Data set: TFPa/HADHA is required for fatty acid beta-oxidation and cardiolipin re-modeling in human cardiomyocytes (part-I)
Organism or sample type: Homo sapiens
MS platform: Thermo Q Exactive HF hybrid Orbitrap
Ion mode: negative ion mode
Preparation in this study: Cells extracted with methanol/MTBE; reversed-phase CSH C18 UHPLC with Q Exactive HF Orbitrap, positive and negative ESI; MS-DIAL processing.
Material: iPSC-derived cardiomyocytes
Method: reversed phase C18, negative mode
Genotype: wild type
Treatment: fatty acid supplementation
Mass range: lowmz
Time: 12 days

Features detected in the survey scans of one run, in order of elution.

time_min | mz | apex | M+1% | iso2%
11.50 | 157.9698 | 1.2e5 | - | -
11.51 | 819.6410 | 2.9e5 | - | -
11.51 | 118.9683 | 2.0e5 | - | -
11.52 | 185.9105 | 2.7e5 | - | -
11.52 | 282.2521 | 1.7e5 | - | -
11.54 | 212.0147 | 4.6e5 | - | -
11.54 | 141.0521 | 3.5e5 | - | -
11.54 | 129.9746 | 3.5e5 | - | -
11.54 | 137.0345 | 1.5e5 | - | -
11.55 | 294.1795 | 1.6e5 | - | -
11.55 | 141.0473 | 1.2e5 | - | -
11.56 | 262.9763 | 6.1e5 | - | -
11.56 | 291.0075 | 3.2e5 | - | -
11.56 | 159.0657 | 2.2e5 | - | -
11.56 | 426.9821 | 1.3e5 | - | -
11.57 | 383.1748 | 3.2e5 | 15 | -
11.57 | 143.0201 | 1.8e5 | - | -
11.57 | 122.0348 | 1.5e5 | - | -
11.57 | 269.0884 | 8.5e5 | - | -
11.57 | 276.9917 | 6.6e5 | - | -
11.57 | 236.9712 | 4.3e5 | - | -
11.57 | 155.0007 | 3.6e5 | - | -
11.57 | 359.1536 | 2.9e5 | - | -
11.57 | 363.2576 | 2.2e5 | - | -
11.57 | 256.0830 | 2.0e5 | - | -
11.57 | 232.0450 | 2.0e5 | - | -
11.57 | 172.9571 | 1.9e5 | - | -
11.57 | 341.1277 | 1.8e5 | - | -
11.57 | 143.0703 | 1.7e5 | - | -
11.57 | 316.9845 | 1.5e5 | - | -
11.57 | 352.2131 | 1.5e5 | - | -
11.57 | 208.3502 | 1.4e5 | - | -
11.57 | 180.9723 | 1.3e5 | - | -
11.57 | 405.2132 | 1.3e5 | - | -
11.57 | 373.1868 | 1.3e5 | - | -
11.57 | 395.1921 | 1.3e5 | - | -
11.57 | 274.1815 | 1.2e5 | - | -
11.57 | 212.0388 | 1.2e5 | - | -
11.58 | 102.9556 | 3.0e5 | - | -
11.58 | 330.9637 | 2.5e5 | - | -
